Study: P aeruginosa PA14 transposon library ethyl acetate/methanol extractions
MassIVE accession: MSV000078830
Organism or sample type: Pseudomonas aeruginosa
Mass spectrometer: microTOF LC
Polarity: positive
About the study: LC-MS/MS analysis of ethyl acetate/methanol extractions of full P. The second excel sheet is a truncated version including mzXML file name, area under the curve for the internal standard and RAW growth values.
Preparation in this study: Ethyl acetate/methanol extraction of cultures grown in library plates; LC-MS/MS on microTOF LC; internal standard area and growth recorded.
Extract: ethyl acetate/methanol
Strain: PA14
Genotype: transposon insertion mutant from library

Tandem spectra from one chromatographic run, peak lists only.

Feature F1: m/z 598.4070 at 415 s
mass/charge;height
89.0613;1.00
133.0867;0.72
134.0864;0.65
144.0791;1.71
146.0906;0.60
166.0846;0.61
167.0913;0.56
177.1117;0.78
260.1660;0.61
315.2069;0.52
333.1917;0.72
377.2217;1.05
421.2303;0.81
422.2548;0.82
439.7984;0.68
535.0532;0.50
569.3189;0.69
572.1055;0.52
573.1427;0.50
595.3795;0.73
596.2928;3.03
598.4005;100.00

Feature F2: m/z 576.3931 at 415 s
mass/charge;height
87.0415;0.74
89.0630;1.11
133.0889;0.54
144.0804;1.07
155.0959;0.99
166.0959;0.60
177.1141;0.66
349.0458;0.63
375.1927;0.71
377.2136;1.46
419.2227;0.58
420.2243;0.74
446.1977;0.59
535.3923;0.66
543.2695;0.51
573.8862;0.60
576.3878;100.00

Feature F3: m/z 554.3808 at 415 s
mass/charge;height
85.1020;1.41
95.0864;1.37
155.1039;1.30
166.0941;1.85
177.1162;1.69
221.1467;2.36
239.1216;1.02
272.2071;1.34
298.3506;0.98
315.3541;1.06
377.2450;1.06
401.2362;0.98
439.2105;1.37
471.3018;1.26
485.3253;1.22
525.2933;1.18
527.3845;1.49
550.6323;3.30
551.4440;2.51
551.6377;7.34
552.6253;1.57
554.3734;100.00

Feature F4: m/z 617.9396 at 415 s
mass/charge;height
89.0647;68.16
133.0856;29.10
144.0829;100.00
166.0959;70.90
175.1031;29.10
177.1077;49.10
188.1089;27.27
191.1073;34.55
203.1335;26.37
208.1148;27.27
210.1149;36.35
221.1398;37.28
333.1925;69.09
359.2052;33.64
360.2086;26.37
377.2169;32.74
378.9926;28.17
456.3394;29.10
520.5417;25.46
557.3674;25.46
576.3976;30.91
615.3604;27.27

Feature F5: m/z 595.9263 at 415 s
mass/charge;height
87.0415;26.25
89.0570;23.12
109.0584;21.88
133.0872;35.01
144.0774;100.00
155.0959;20.63
166.0924;23.12
221.1380;21.25
312.3053;23.12
375.1885;29.37
377.2031;23.75
419.2278;26.25
421.2316;46.88
441.3102;23.12
455.3077;34.38
488.3632;30.62
497.2745;24.38
507.6792;20.63
515.3484;20.63
526.7114;22.50
528.9519;22.50
592.2674;22.50

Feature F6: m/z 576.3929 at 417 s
mass/charge;height
85.1020;0.52
87.0415;0.55
89.0647;0.74
116.0182;0.89
133.0867;0.77
144.0748;0.64
166.0877;0.51
177.1124;0.57
188.1057;0.51
242.1671;0.51
322.2280;0.56
445.2041;0.62
488.3422;0.55
491.3683;0.52
532.8735;0.51
537.3141;0.57
573.4060;0.68
576.3871;100.00

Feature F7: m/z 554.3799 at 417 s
mass/charge;height
89.0595;1.50
102.0654;0.86
117.0888;0.76
124.0874;0.91
133.0741;0.89
177.1163;1.45
189.1124;0.86
215.1058;0.76
257.1414;1.06
261.2255;0.79
331.1951;0.76
333.1883;0.74
407.3882;0.76
435.3319;0.79
465.2743;0.79
481.2618;0.93
482.2552;0.71
497.7470;1.23
525.2789;0.71
550.6315;1.08
551.6401;2.02
554.3740;100.00

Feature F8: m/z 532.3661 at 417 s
mass/charge;height
89.0599;65.26
97.0669;55.09
133.0919;81.59
153.1257;63.23
177.1248;38.76
200.1107;53.05
331.1797;63.23
333.1729;32.63
360.3176;71.42
375.1805;42.83
385.2476;46.92
435.2256;46.92
477.3824;38.76
505.4557;44.89
517.3329;63.23
523.2795;46.92
525.2855;100.00
529.3686;65.26
530.4389;44.89

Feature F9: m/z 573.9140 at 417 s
mass/charge;height
89.0598;52.00
116.0153;54.69
123.1165;45.34
144.0779;54.69
166.0935;100.00
188.0970;45.34
199.0931;38.67
242.9911;49.34
245.1420;42.68
259.1692;48.00
333.1979;52.00
375.2052;65.33
406.8352;72.02
415.2739;49.34
419.2088;58.64
421.2438;48.00
435.2256;69.34
443.2943;41.33
456.4212;42.68
469.3429;48.00
543.2563;62.65
548.0619;46.66

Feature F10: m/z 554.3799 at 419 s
mass/charge;height
89.0619;1.34
177.1164;0.75
298.3546;0.53
377.2093;0.76
550.6283;0.77
551.3911;1.23
551.6282;1.91
551.8835;0.60
552.6312;0.67
554.3759;100.00

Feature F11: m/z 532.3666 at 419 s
mass/charge;height
87.0476;1.33
89.0664;0.98
102.0720;1.36
111.0713;1.17
124.0875;4.27
133.0898;2.05
144.0790;1.36
149.0519;0.89
177.1121;1.01
188.1059;1.23
219.1664;0.98
260.1657;0.98
261.1227;1.04
333.1898;1.42
345.2697;0.92
377.2143;1.26
393.2080;0.92
416.2621;0.85
502.3513;0.89
525.3087;1.07
529.3921;0.89
532.3595;100.00

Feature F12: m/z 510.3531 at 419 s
mass/charge;height
89.0631;9.13
147.0974;5.86
172.1135;11.44
177.1080;4.09
184.1061;4.50
188.1059;4.50
220.0231;4.22
227.0656;4.09
266.2773;5.31
271.1463;5.18
285.2639;4.09
367.1864;3.68
375.1932;5.18
399.2219;5.04
421.2316;5.04
453.2000;3.54
469.3598;3.41
481.2798;3.54
492.2451;3.27
507.3613;4.90
508.5276;3.27
510.3478;100.00

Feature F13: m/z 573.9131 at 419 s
mass/charge;height
133.0920;52.10
144.0749;93.75
200.0658;77.10
252.0969;58.35
258.1545;47.92
287.2002;58.35
298.1418;54.15
299.2214;72.90
331.1568;64.60
334.0514;54.15
335.1823;54.15
347.1791;64.60
370.2340;54.15
377.2126;60.40
387.3275;54.15
392.3238;50.00
471.3404;56.25
485.4524;75.00
526.2879;75.00
547.8237;56.25
558.3919;56.25
571.4927;100.00

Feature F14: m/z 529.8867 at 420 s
mass/charge;height
89.0594;100.00
90.0616;67.24
116.0566;50.00
123.1237;41.38
133.0846;89.65
144.0826;65.53
177.1126;53.47
219.1729;93.12
229.1642;60.35
274.1670;63.77
299.2214;46.56
357.1790;43.12
375.2796;50.00
381.2739;68.95
387.2147;62.06
427.0074;43.12
488.1948;44.82
503.3232;48.27
512.4736;55.18
516.6812;55.18
525.2941;86.23
527.5901;70.70

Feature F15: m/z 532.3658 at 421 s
mass/charge;height
89.0571;0.76
146.0863;0.89
156.0740;0.71
172.1217;0.69
177.1147;1.50
219.1634;1.02
233.0789;0.74
248.0749;1.02
275.2444;0.76
299.0007;0.74
331.1682;0.79
334.1910;0.89
345.4234;0.71
372.2111;1.17
460.2012;0.74
470.4169;0.81
480.2278;0.71
501.0090;0.97
525.2869;1.17
529.3832;1.04
530.3532;0.76
532.3608;100.00

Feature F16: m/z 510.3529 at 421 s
mass/charge;height
73.0662;3.75
89.0631;3.86
97.0983;4.41
116.0566;2.54
133.0873;3.20
147.0509;2.76
172.1134;8.27
175.1201;2.20
188.0883;3.86
194.9775;3.53
202.8703;3.09
289.1634;2.54
301.2313;3.31
302.1724;2.54
303.1482;2.65
408.3152;2.98
445.2964;2.76
471.0946;3.86
482.2693;3.64
504.6537;2.20
508.4410;3.09
510.3481;100.00

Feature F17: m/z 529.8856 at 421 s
mass/charge;height
89.0600;52.93
102.0655;60.30
129.0711;44.12
130.1596;50.00
133.0894;100.00
144.0867;48.54
210.1151;48.54
221.1305;52.93
239.1414;61.77
279.1604;41.19
376.2431;42.65
377.2041;57.37
383.2611;44.12
403.2051;47.07
407.2340;50.00
419.2321;52.93
427.3892;39.70
430.2666;52.93
456.3533;51.46
463.2418;51.46
527.3809;70.61
528.3429;70.61

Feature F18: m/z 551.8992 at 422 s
mass/charge;height
70.0685;30.86
177.1163;51.07
227.1230;27.66
234.1213;37.25
269.0302;25.54
286.1759;62.79
289.1959;39.36
298.3464;100.00
299.3535;76.57
311.1914;26.59
314.1782;35.11
338.1411;40.43
350.1902;25.54
377.2205;39.36
385.2728;36.18
472.2990;28.73
498.2450;36.18
511.4493;27.66
512.3950;34.05
513.4406;28.73
514.2786;27.66
535.4075;26.59

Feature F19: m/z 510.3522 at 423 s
mass/charge;height
89.0631;1.90
116.0596;2.26
155.0723;1.90
166.0961;3.52
178.1358;2.33
200.1018;1.69
221.0548;1.62
249.2611;1.83
283.1899;2.04
342.1853;2.61
355.2061;1.97
356.0836;1.55
366.1733;2.04
377.2131;2.04
427.1259;1.83
446.3868;1.97
451.0585;2.54
466.2651;1.83
493.3488;1.62
507.3639;3.67
507.8709;2.12
510.3478;100.00

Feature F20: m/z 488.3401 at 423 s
mass/charge;height
87.0476;6.46
102.0720;11.69
109.0985;9.23
131.0775;7.69
133.0920;6.77
149.1297;11.69
177.1164;6.77
211.0957;7.69
249.2611;9.54
276.1548;6.77
285.1886;6.77
289.1961;10.16
347.1672;7.39
359.2540;8.00
420.2118;12.93
445.3504;10.16
449.2734;12.93
469.3533;6.77
474.1295;8.31
485.3929;8.00
486.3797;7.07
488.3366;100.00

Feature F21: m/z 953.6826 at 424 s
mass/charge;height
95.0866;4.14
132.0718;4.14
165.0954;3.68
167.0751;3.91
167.1822;3.33
175.0948;8.73
177.1164;3.33
178.1103;4.60
213.1194;3.45
222.1460;3.79
286.1773;3.56
288.1953;3.22
311.2028;4.14
329.2457;4.71
332.3410;3.68
386.3807;4.60
406.3266;3.45
429.3815;3.22
473.1169;3.33
488.8851;4.94
535.2897;4.83
953.6787;100.00

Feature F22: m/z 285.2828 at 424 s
mass/charge;height
146.0594;7.61
147.0622;3.43
159.0664;3.43
163.1520;3.43
172.0717;5.25
174.0556;6.65
175.0647;36.77
176.0715;3.86
179.0729;5.15
183.0611;2.25
184.0801;5.25
186.0549;100.00
187.0543;11.58
188.0670;8.04
189.0822;2.36
200.0724;8.25
201.0753;8.58
202.0869;3.75
203.0883;2.25
216.1262;3.11
217.1488;3.00
254.1555;2.79

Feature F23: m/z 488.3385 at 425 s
mass/charge;height
89.0631;3.19
97.0231;2.19
137.1297;2.83
155.0644;2.92
166.0879;2.92
221.1496;3.38
228.1811;2.28
233.2251;2.28
252.0868;2.46
257.1417;3.19
258.1648;3.10
259.1489;2.37
260.1143;2.74
361.1949;2.28
362.2079;6.29
402.2316;3.01
402.3355;3.28
410.4048;2.37
421.2447;4.20
482.2557;2.74
486.4375;2.37
488.3365;100.00

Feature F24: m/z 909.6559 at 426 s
mass/charge;height
86.1046;1.51
89.0631;1.46
90.0645;1.46
133.0847;1.51
177.1169;2.24
178.1189;1.78
244.1752;1.28
251.9856;1.78
286.1823;22.80
287.1879;9.09
288.1989;27.73
289.2003;9.33
308.2638;1.83
309.1821;1.51
386.3874;1.42
413.2585;2.01
495.3897;1.42
539.2198;1.28
552.2636;1.64
577.5314;1.51
844.8367;1.55
909.6504;100.00

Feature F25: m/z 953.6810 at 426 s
mass/charge;height
89.0451;6.58
121.0602;5.57
133.0847;6.84
259.1694;6.58
265.1656;15.19
305.2941;8.10
309.2830;8.10
323.1902;6.08
332.3325;8.61
341.2545;5.57
390.7977;7.34
423.0913;7.59
428.2728;6.33
535.4226;5.82
560.2009;5.57
560.3851;10.89
561.3954;9.62
564.3574;5.57
617.5537;6.08
645.2930;6.33
865.6014;5.57
953.6706;100.00

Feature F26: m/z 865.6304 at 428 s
mass/charge;height
89.0570;1.14
244.1745;1.14
280.2049;1.11
328.1937;1.36
344.2751;1.11
393.2992;1.79
471.1082;1.36
473.3763;1.08
474.3557;1.39
475.3651;1.67
495.3013;4.97
496.2998;3.06
496.4228;1.05
509.1740;0.96
526.4276;0.99
554.3655;3.21
556.3447;1.05
642.1064;1.20
643.2969;1.64
683.2393;1.45
830.1160;1.11
865.6254;100.00

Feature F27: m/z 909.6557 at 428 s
mass/charge;height
133.0992;2.89
135.0032;2.71
286.1827;100.00
287.1857;39.89
288.1960;76.37
289.2003;20.21
293.1439;2.17
298.3506;2.62
321.1191;3.25
355.2297;2.17
360.2086;2.44
385.0349;2.26
413.2759;5.96
414.2613;2.62
515.2473;2.26
576.3977;3.61
591.5387;3.07
621.2968;2.53
701.3491;2.44
909.6497;52.88

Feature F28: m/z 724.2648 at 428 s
mass/charge;height
223.0492;2.64
241.1992;5.03
254.0943;2.58
257.1924;3.09
279.1121;2.45
335.0212;3.09
359.0459;4.96
361.0428;5.41
399.0783;6.45
415.0988;5.67
417.1170;2.58
550.2126;2.32
605.2910;2.38
611.1423;3.67
614.5944;2.38
667.2009;15.59
668.2144;2.32
669.1979;6.45
683.2341;100.00
684.2348;24.87
685.2295;39.43
686.2324;9.80

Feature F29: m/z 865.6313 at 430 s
mass/charge;height
169.1906;6.78
229.9364;6.49
276.1544;8.19
286.1685;6.21
310.2922;6.78
357.2748;9.61
414.2481;6.49
450.9631;8.19
472.2847;5.65
486.3789;6.21
487.3775;5.93
495.3321;5.37
496.2688;9.89
567.4496;5.93
698.2800;5.65
776.4334;9.04
865.6209;100.00

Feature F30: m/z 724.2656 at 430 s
mass/charge;height
211.1602;9.23
226.9500;6.54
242.1967;6.54
279.1071;5.96
330.2058;6.35
333.1195;7.31
341.0302;6.15
359.0468;6.73
369.0680;10.00
387.2391;7.31
391.2886;10.96
415.1005;6.92
493.1534;6.73
516.2748;5.77
555.3828;5.96
667.1899;16.35
669.2094;5.77
683.2325;100.00
684.2326;39.62
685.2258;39.04
686.2452;6.54
721.4594;6.15

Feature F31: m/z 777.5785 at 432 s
mass/charge;height
184.0886;1.63
228.1327;1.54
260.1695;1.27
274.1245;1.36
286.1864;5.80
287.1876;1.32
288.1889;3.25
304.2032;1.23
313.1395;1.14
314.3815;1.05
317.2360;1.19
318.1107;1.05
323.1440;1.05
348.2723;1.10
360.3176;1.05
386.0862;1.10
386.3869;1.05
414.2743;1.05
441.3188;2.59
546.3620;1.41
738.8041;1.14
777.5746;100.00

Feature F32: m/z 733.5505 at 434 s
mass/charge;height
116.0497;2.16
135.1143;2.72
172.1188;2.62
247.2423;2.34
251.2372;1.87
259.1487;2.34
260.1731;5.44
261.1638;3.09
283.9948;3.00
286.1903;2.72
288.1965;2.81
299.1881;2.16
303.0150;3.56
342.2676;1.97
394.2989;2.44
395.3391;3.19
434.3618;2.25
528.2781;1.97
579.2785;4.40
591.5287;3.38
628.1156;2.53
733.5432;100.00

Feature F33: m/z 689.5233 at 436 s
mass/charge;height
220.0417;5.00
241.1167;7.04
254.0739;5.55
260.1714;5.00
261.1677;2.78
262.1740;4.63
270.1917;10.19
272.1755;6.67
284.1880;3.70
300.2362;4.26
351.2523;5.00
528.6734;6.30
591.7866;5.00
617.4996;3.33
685.5260;5.93
686.9404;7.22
687.4879;4.63
689.5220;100.00

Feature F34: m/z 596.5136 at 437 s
mass/charge;height
89.0630;33.89
97.0669;13.64
133.0845;11.98
177.1106;20.25
186.0830;10.74
211.2436;12.81
213.0819;10.33
258.1494;17.77
260.1647;100.00
261.1656;34.72
299.1879;8.68
314.2253;15.70
325.2556;8.68
327.2128;8.68
365.2343;11.98
385.3350;9.50
481.2950;10.74
484.9182;13.22
555.4429;10.74
593.4006;33.89
593.6022;11.16
594.4163;17.36

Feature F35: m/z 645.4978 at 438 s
mass/charge;height
224.1351;6.11
228.1224;5.69
260.1634;6.74
295.1436;4.84
304.2024;4.00
313.1725;6.95
375.2534;6.11
386.1603;4.42
391.3002;4.63
400.2654;5.26
400.4312;4.42
425.3608;5.05
441.2154;4.42
442.1799;4.84
455.3855;6.32
474.1820;17.47
475.1755;5.26
476.1926;4.42
477.2974;4.21
576.4114;4.42
643.3857;6.11
645.4927;100.00

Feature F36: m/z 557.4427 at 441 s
mass/charge;height
166.1691;5.61
178.9780;4.81
196.1085;5.77
241.1057;3.20
270.1905;5.29
286.1710;5.61
287.2682;3.37
288.2088;4.81
304.2018;5.61
306.2731;4.01
340.2288;4.01
357.1287;3.52
377.3671;4.33
385.2059;4.33
389.3224;4.81
409.3054;4.17
419.1419;3.69
471.4103;5.45
519.3911;4.33
554.3748;7.21
555.3644;6.25
557.4381;100.00

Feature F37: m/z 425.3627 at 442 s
mass/charge;height
242.0574;3.04
245.2612;2.06
253.2410;3.31
267.0467;2.24
282.1709;3.13
302.1383;2.15
351.2397;2.24
360.4256;2.50
389.0091;2.24
391.2609;2.50
391.3635;2.24
394.3198;2.59
407.2943;8.32
408.3012;2.24
422.3095;3.13
422.4346;2.86
423.3254;100.00

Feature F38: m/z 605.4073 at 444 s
mass/charge;height
148.0568;6.80
161.0591;11.03
176.1498;5.15
189.0556;5.70
207.0703;9.01
225.0757;44.48
226.0768;9.56
244.0942;4.78
281.1328;8.27
298.2394;6.43
321.1292;11.40
379.2270;5.15
433.2583;19.30
493.2760;11.21
494.2953;7.54
545.3727;17.47
546.3975;6.98
563.4009;4.96
601.4697;7.17
602.4473;9.92
603.4568;6.98
605.3994;100.00

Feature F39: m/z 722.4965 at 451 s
mass/charge;height
363.1795;5.21
383.1444;17.76
384.1637;4.44
412.9043;7.14
439.2101;37.06
440.2236;11.39
495.2740;71.83
496.2783;23.55
497.2542;5.02
551.3305;60.79
552.3385;39.18
553.3535;5.02
605.5166;5.02
607.3951;55.03
608.3923;22.58
663.0848;4.44
663.4528;22.97
664.4597;13.51
685.4421;100.00
686.4575;5.40
703.4509;5.02
716.7502;6.95

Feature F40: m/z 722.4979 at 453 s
mass/charge;height
147.1137;4.79
218.1562;4.45
327.0883;3.59
363.1689;3.94
383.1422;13.87
439.2067;40.41
440.2048;15.58
495.2655;84.42
496.2705;24.15
497.2851;5.48
521.5056;4.97
551.3338;32.37
552.3353;16.44
553.3347;6.51
583.3087;4.28
607.3948;71.92
608.4006;17.81
609.3951;11.13
663.4600;10.78
664.4628;11.47
685.4361;100.00
686.4541;17.47

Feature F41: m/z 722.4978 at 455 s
mass/charge;height
363.1903;4.33
383.1319;4.03
385.1395;4.33
439.2025;19.10
440.2203;7.76
441.2160;9.25
495.2599;39.26
495.5303;4.48
496.2709;10.15
551.3255;39.40
552.3257;15.53
553.3262;7.61
582.2656;6.27
607.3876;33.28
608.3967;13.43
663.4550;22.53
664.4605;7.91
685.4343;100.00
686.4465;14.48
692.4134;5.82
717.5273;5.37
720.5060;4.33

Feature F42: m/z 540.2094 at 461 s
mass/charge;height
116.0554;27.83
117.0548;5.00
172.1172;100.00
173.1256;5.50
174.1100;10.33
234.0441;4.50
258.1348;4.17
272.1978;4.83
286.0363;5.17
287.2059;4.50
302.0183;4.17
335.1094;6.84
372.0148;5.33
373.0293;4.67
374.0191;13.67
427.1667;4.17
498.4033;4.17
537.3878;9.00
537.6052;4.33
538.3580;4.17
538.5703;4.83
540.2039;24.50

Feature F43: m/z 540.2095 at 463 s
mass/charge;height
116.0556;45.65
145.8929;6.23
146.0623;5.57
165.1353;7.13
172.1165;100.00
173.1205;21.61
174.1167;5.79
200.9038;6.01
203.1779;7.35
205.0082;7.13
237.1629;6.46
276.1530;6.23
303.1353;5.79
316.0660;8.02
335.1152;9.58
367.8073;7.79
372.0190;14.70
373.0210;6.90
443.3163;7.13
537.3839;11.13
538.4005;13.81
540.2098;16.48

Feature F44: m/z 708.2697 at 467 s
mass/charge;height
299.0265;4.14
301.0277;4.14
317.0392;5.07
319.0291;4.08
333.0653;7.54
334.0689;4.14
383.0793;9.34
399.0861;2.97
433.1088;3.34
435.1155;3.90
477.1394;2.84
479.0693;3.15
611.1913;3.15
651.2079;12.18
652.1935;2.66
653.1854;4.14
667.2341;100.00
668.2405;26.59
669.2306;31.47
670.2368;14.04
685.2430;3.71
686.2412;2.66

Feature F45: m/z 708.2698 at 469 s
mass/charge;height
260.1712;14.23
269.1022;10.17
270.0651;10.85
271.0086;12.54
299.0326;12.20
317.0398;9.16
327.0388;11.19
333.0490;13.90
383.0848;11.19
385.1085;9.16
436.1286;10.51
461.0817;11.52
479.1230;9.16
526.2269;10.17
652.2121;9.83
653.2200;10.17
667.2377;100.00
668.2446;32.89
669.2308;37.96
670.2260;14.23
671.1922;9.49
672.9603;12.54

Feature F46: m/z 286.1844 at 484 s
mass/charge;height
146.0635;25.15
148.0714;6.57
149.0970;8.00
159.0647;7.71
160.0712;6.29
170.1023;6.29
172.0699;5.43
174.0571;12.85
175.0638;39.43
176.0663;7.14
185.0740;10.00
186.0543;53.12
187.0595;16.00
188.0646;9.14
189.0723;9.14
199.1001;8.57
201.0876;6.57
202.0731;8.57
212.2248;10.57
214.0673;8.57
284.3322;16.28
286.1808;100.00

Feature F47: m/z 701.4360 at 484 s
mass/charge;height
172.1200;64.89
246.1786;86.50
293.1193;62.20
371.2242;56.77
387.1604;59.51
401.2708;51.39
433.3617;86.50
452.2865;67.58
512.2518;67.58
525.4346;70.31
623.3580;64.89
630.5079;56.77
643.3284;100.00
697.6169;59.51
698.9981;59.51

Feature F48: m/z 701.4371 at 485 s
mass/charge;height
156.1361;100.00
227.1112;67.72
235.1051;87.08
256.0567;67.72
260.1630;77.40
288.2058;61.28
314.1864;61.28
343.0785;67.72
563.4886;77.40
624.4567;70.96
676.2178;96.80
698.4591;74.20

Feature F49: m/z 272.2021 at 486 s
mass/charge;height
159.0672;100.00
160.0712;17.83
167.0816;23.26
172.0751;17.05
174.0992;20.15
175.0677;29.46
183.0592;26.35
184.0714;69.74
185.0805;46.52
244.1128;19.38
270.1761;59.67

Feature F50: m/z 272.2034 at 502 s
mass/charge;height
159.0689;24.06
162.0633;6.22
172.0750;14.87
173.0938;8.92
175.0669;15.67
184.0735;44.87
185.0927;10.54
186.0832;8.11
189.0781;6.49
270.1864;57.28
272.2032;100.00

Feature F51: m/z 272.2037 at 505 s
mass/charge;height
123.0109;5.80
130.0800;5.03
144.0524;6.38
146.0637;5.42
159.0710;18.37
160.0752;11.99
162.0551;5.22
172.0735;25.15
173.0834;6.00
174.0762;5.42
175.0616;4.45
184.0751;10.83
185.0794;35.99
186.0756;9.67
187.0937;5.80
188.0936;5.03
203.1343;5.80
270.1958;46.04
272.2047;100.00
